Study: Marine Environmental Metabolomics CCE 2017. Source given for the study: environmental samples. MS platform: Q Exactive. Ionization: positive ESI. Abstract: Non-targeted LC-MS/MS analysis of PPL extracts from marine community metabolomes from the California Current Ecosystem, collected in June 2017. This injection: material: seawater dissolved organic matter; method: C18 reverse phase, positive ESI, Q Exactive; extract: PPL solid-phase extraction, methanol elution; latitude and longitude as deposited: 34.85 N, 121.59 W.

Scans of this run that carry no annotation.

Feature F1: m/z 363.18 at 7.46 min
363.1811 (100)
345.1703 (67)
299.1637 (65)
317.1750 (51)
285.1484 (51)
215.1073 (36)
257.1537 (36)
243.1385 (36)
229.1218 (35)
157.1011 (33)

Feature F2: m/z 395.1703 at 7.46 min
395.1722 (100)
317.1383 (37)
257.1172 (36)
271.1329 (29)
285.1119 (26)
303.1214 (26)
363.1418 (25)
157.1012 (25)
229.1230 (23)
275.1292 (22)

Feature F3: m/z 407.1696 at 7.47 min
407.1693 (100)
375.1407 (20)
389.2001 (19)
269.1177 (19)
329.1754 (18)
329.1383 (18)
343.1920 (16)
283.1328 (16)
241.1219 (16)
347.1494 (15)

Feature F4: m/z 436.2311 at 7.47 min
405.1521 (100)
299.1269 (97)
359.1489 (94)
313.1439 (85)
327.1233 (81)
239.1072 (76)
341.1385 (76)
377.1603 (73)
253.1222 (70)
285.1119 (67)

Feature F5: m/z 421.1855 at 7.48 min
343.1542 (100)
283.1328 (94)
241.1222 (79)
255.1384 (67)
361.1648 (67)
329.1380 (67)
371.1490 (66)
403.1750 (64)
301.1437 (62)
315.1586 (61)

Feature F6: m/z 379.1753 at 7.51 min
379.1752 (100)
301.1430 (67)
361.1648 (61)
241.1225 (52)
333.1701 (47)
255.1380 (46)
319.1544 (45)
347.1501 (44)
213.1272 (43)
287.1278 (41)

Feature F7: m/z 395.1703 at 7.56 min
395.1739 (100)
257.1175 (45)
317.1386 (36)
215.1067 (33)
285.1117 (30)
345.1327 (29)
363.1440 (29)
229.1220 (29)
303.1229 (28)
243.1005 (25)

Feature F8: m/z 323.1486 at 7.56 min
323.1482 (100)
265.1432 (41)
217.1224 (36)
127.0753 (33)
203.1074 (32)
245.1176 (31)
95.0492 (26)
291.1227 (25)
189.1271 (25)
161.0964 (25)

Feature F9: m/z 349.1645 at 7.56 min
349.1637 (100)
331.1541 (43)
303.1587 (42)
271.1327 (36)
257.1538 (32)
331.1907 (30)
243.1381 (29)
285.1485 (29)
229.1227 (28)
317.1387 (28)

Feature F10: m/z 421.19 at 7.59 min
421.1861 (100)
343.1548 (19)
283.1321 (17)
403.1738 (16)
389.1621 (16)
325.1438 (15)
361.1657 (14)
287.1268 (14)
157.1012 (14)
255.1379 (13)

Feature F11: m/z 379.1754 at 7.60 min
379.1751 (100)
301.1428 (63)
361.1645 (45)
241.1227 (45)
333.1701 (42)
319.1552 (42)
245.1171 (40)
283.1331 (37)
213.1265 (37)
273.1484 (36)

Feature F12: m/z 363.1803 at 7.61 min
363.1806 (100)
345.1703 (65)
285.1485 (58)
299.1639 (53)
331.1543 (50)
317.1743 (50)
243.1388 (42)
271.1327 (40)
257.1530 (37)
171.1168 (37)

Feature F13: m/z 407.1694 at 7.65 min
407.1703 (100)
329.1389 (14)
269.1170 (13)
315.1228 (13)
329.1762 (13)
375.1416 (13)
283.1338 (12)
389.2005 (11)
389.1601 (11)
301.1446 (10)

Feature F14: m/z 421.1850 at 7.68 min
421.1858 (100)
343.1548 (25)
389.1593 (21)
241.1222 (17)
283.1324 (17)
403.1753 (16)
325.1435 (15)
255.1388 (14)
311.1268 (14)
315.1586 (14)

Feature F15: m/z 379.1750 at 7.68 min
379.1745 (100)
301.1429 (54)
241.1222 (42)
361.1644 (40)
319.1548 (39)
255.1375 (35)
347.1490 (35)
273.1482 (34)
259.1328 (31)
213.1263 (31)

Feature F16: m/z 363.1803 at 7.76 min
363.1808 (100)
345.1693 (77)
285.1484 (61)
243.1380 (49)
317.1743 (47)
327.1590 (44)
299.1638 (43)
271.1682 (42)
257.1536 (39)
197.1326 (38)

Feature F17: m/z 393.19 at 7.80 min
393.1912 (100)
315.1577 (87)
269.1525 (76)
273.1471 (73)
301.1417 (68)
255.1375 (65)
173.0965 (64)
329.1741 (63)
315.1212 (61)
375.1780 (60)

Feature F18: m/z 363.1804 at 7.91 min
363.1807 (100)
345.1700 (68)
285.1483 (66)
257.1541 (56)
299.1640 (46)
171.1171 (41)
331.1541 (39)
243.1373 (36)
239.1430 (36)
327.1606 (36)

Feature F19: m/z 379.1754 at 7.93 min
379.1745 (100)
301.1429 (43)
269.1173 (41)
241.1227 (34)
259.1327 (32)
287.1277 (32)
347.1493 (31)
319.1537 (31)
361.1628 (25)
283.1331 (25)

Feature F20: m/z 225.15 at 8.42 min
100.1120 (100)
225.1491 (60)
143.1179 (18)
83.0856 (12)
165.0910 (6)

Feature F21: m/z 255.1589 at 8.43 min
195.1380 (100)
109.1012 (15)
149.1325 (12)
151.1482 (11)
139.0754 (11)
167.1432 (8)
255.1592 (8)
137.0961 (7)
135.0804 (5)
191.1431 (4)

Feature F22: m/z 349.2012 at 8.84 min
257.1538 (100)
219.1018 (70)
349.2016 (67)
331.1906 (63)
285.1843 (59)
229.1225 (55)
275.1637 (51)
193.0861 (49)
313.1787 (46)
221.1177 (44)

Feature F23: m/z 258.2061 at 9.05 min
226.1804 (100)
180.1747 (25)
163.1483 (24)
181.1590 (10)
81.0701 (9)
107.0855 (9)
173.1325 (9)
95.0856 (8)
83.0857 (7)
121.1014 (7)

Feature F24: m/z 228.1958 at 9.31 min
95.0856 (100)
175.1483 (75)
109.1013 (67)
81.0701 (42)
83.0857 (36)
193.1589 (35)
97.1013 (29)
133.1013 (23)
119.0857 (18)
147.1168 (14)

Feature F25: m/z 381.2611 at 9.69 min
381.2613 (100)
171.0628 (28)
173.0787 (4)
145.0429 (2)
129.0473 (2)
229.1213 (1)
363.3181 (1)
349.1646 (1)
187.1117 (1)
201.1277 (1)

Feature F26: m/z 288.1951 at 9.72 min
200.1433 (100)
125.0961 (74)
218.1541 (68)
146.0964 (46)
288.1956 (29)
164.1071 (27)
162.1277 (21)
232.1694 (20)
172.1118 (10)
94.0652 (8)

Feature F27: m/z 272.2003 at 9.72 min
272.2006 (100)
214.1590 (33)
174.1277 (23)
199.1355 (16)
215.1670 (7)
200.1430 (2)
172.1120 (2)
197.1322 (1)
158.0964 (1)
198.1274 (1)

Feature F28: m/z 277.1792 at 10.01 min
165.0547 (100)
147.0441 (82)
221.1174 (48)
203.1067 (21)
259.1693 (5)
277.1804 (4)

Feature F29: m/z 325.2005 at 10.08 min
209.1172 (100)
237.1121 (87)
269.1380 (18)
153.0546 (8)
293.1746 (7)
191.1065 (5)
181.0494 (5)
111.0440 (5)
325.2023 (4)
115.0389 (3)

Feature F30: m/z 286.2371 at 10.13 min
156.1020 (100)
128.1070 (51)
174.1125 (13)
286.2380 (4)
230.1539 (2)

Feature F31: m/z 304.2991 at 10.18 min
304.2993 (100)
91.0543 (39)
212.2374 (22)
80.0496 (1)

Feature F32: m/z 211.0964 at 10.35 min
211.0963 (100)
151.0755 (71)
101.0233 (62)
95.0856 (53)
111.0805 (42)
123.0805 (42)
143.0340 (35)
109.0648 (29)
183.1017 (25)
141.0547 (14)

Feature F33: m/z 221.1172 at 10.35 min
161.0962 (100)
165.0547 (72)
221.1174 (61)
179.1067 (59)
175.1119 (23)
203.1067 (21)
137.0597 (12)
133.1012 (4)
193.1221 (3)
105.0699 (2)

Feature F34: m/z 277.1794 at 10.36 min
161.0962 (100)
203.1066 (78)
221.1174 (58)
165.0547 (28)
175.1118 (27)
179.1070 (14)
219.1381 (9)
163.0755 (8)
161.0600 (3)
277.1801 (3)

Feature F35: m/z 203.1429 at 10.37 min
203.1432 (100)
185.1326 (31)
170.1091 (12)
157.1014 (6)
161.0962 (4)
119.0856 (3)
161.1325 (3)
159.1169 (1)
156.0934 (1)
143.0855 (1)

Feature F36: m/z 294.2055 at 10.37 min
221.1174 (100)
203.1067 (39)
161.0961 (33)
165.0547 (17)
179.1066 (9)
175.1120 (8)
277.1776 (3)

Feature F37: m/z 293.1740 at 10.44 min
237.1121 (100)
293.1750 (48)
209.1172 (46)
181.0495 (38)
153.0547 (13)
111.0441 (9)
191.1063 (9)
219.1015 (8)
195.1013 (6)
163.0389 (4)

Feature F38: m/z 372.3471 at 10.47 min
97.1012 (100)
83.0856 (84)
95.0855 (66)
81.0700 (58)
319.2987 (55)
111.1167 (50)
109.1011 (39)
354.3374 (30)
123.1168 (28)
121.1009 (22)

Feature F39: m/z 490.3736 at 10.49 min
104.1070 (100)
490.3737 (98)
132.1019 (19)
86.0965 (4)

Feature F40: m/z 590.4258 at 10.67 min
89.0597 (100)
133.0859 (80)
291.2311 (43)
121.0648 (31)
247.2055 (27)
85.1013 (26)
177.1121 (22)
165.0907 (18)
573.4010 (17)
87.0440 (16)

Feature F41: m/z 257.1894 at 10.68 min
173.1325 (100)
131.0856 (53)
257.1898 (50)
135.1168 (45)
145.1012 (36)
133.1011 (36)
215.1795 (25)
161.1325 (23)
123.0804 (22)
105.0699 (21)

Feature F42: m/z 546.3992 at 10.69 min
89.0598 (100)
133.0859 (73)
291.2317 (37)
121.0648 (35)
247.2054 (25)
85.1013 (25)
165.0913 (24)
529.3734 (24)
177.1121 (17)
403.2332 (15)

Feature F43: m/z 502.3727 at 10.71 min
89.0597 (100)
133.0859 (65)
121.0647 (60)
359.2067 (50)
291.2312 (48)
165.0911 (44)
485.3466 (29)
247.2051 (25)
85.1011 (23)
209.1177 (19)

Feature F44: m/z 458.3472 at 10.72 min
315.1800 (100)
89.0597 (80)
133.0860 (67)
121.0648 (64)
165.0912 (47)
291.2310 (26)
441.3228 (18)
209.1174 (16)
85.1012 (16)
247.2061 (15)

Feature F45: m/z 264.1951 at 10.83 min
264.1956 (100)
152.0706 (99)
137.0471 (28)
223.2056 (3)

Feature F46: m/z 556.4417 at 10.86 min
89.0598 (100)
133.0860 (62)
177.1124 (23)
85.1012 (16)
539.4140 (13)
117.0911 (8)
257.2476 (7)
97.1012 (5)
301.2732 (3)
371.2281 (3)

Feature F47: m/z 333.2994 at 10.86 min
89.0598 (100)
85.1013 (84)
151.0966 (64)
133.0859 (24)
122.9788 (9)
104.9682 (4)
81.0703 (3)
99.1170 (3)
273.2196 (2)
107.0702 (2)

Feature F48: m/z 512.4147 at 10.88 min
89.0597 (100)
133.0859 (52)
177.1123 (23)
85.1014 (20)
495.3917 (15)
327.1992 (11)
257.2477 (8)
97.1012 (4)
87.0441 (3)
301.2746 (3)

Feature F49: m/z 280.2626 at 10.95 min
263.2368 (100)
95.0855 (85)
245.2265 (84)
81.0700 (75)
280.2629 (73)
109.1011 (59)
123.1166 (41)
83.0856 (36)
97.1012 (35)
121.1009 (27)

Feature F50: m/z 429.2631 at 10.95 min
429.2623 (100)
411.2524 (50)
379.2259 (25)
397.2385 (11)
333.2221 (11)
351.2323 (9)
133.1010 (9)
269.1534 (8)
361.2161 (8)
393.2422 (7)

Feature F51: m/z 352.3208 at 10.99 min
335.2943 (100)
95.0855 (88)
81.0700 (75)
109.1012 (51)
123.1168 (28)
352.3214 (23)
83.0856 (21)
317.2830 (15)
97.1012 (15)
121.1012 (15)

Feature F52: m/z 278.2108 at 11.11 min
278.2111 (100)
166.0863 (76)
151.0629 (23)

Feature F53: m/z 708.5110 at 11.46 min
607.3915 (100)
495.2661 (98)
663.4543 (84)
551.3286 (80)
439.2032 (48)
383.1418 (17)
609.3974 (10)
327.0772 (8)
665.4598 (6)
553.3348 (5)

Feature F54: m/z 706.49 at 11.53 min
495.2659 (100)
439.2034 (63)
607.3920 (50)
551.3290 (49)
383.1409 (38)
663.4552 (27)
327.0772 (15)
681.8189 (2)

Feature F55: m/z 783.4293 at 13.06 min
783.4303 (100)
555.2211 (57)
329.0276 (16)
270.9854 (13)
273.1797 (7)
557.4175 (6)
288.9964 (3)
198.9651 (3)
286.9800 (2)

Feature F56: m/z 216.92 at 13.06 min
80.9480 (100)
90.9767 (27)
107.9668 (2)

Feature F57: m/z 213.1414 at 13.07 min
213.1419 (100)
145.0429 (30)
195.1312 (19)
129.0479 (18)
197.1105 (10)
162.9927 (7)
179.0999 (6)
131.0273 (5)
147.0223 (2)
113.0165 (2)

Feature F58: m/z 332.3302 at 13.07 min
332.3309 (100)
91.0542 (41)
240.2686 (25)

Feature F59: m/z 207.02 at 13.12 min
115.9641 (100)
133.9747 (40)
184.0016 (14)
165.9911 (8)
116.9719 (7)
156.9907 (6)
138.9797 (2)
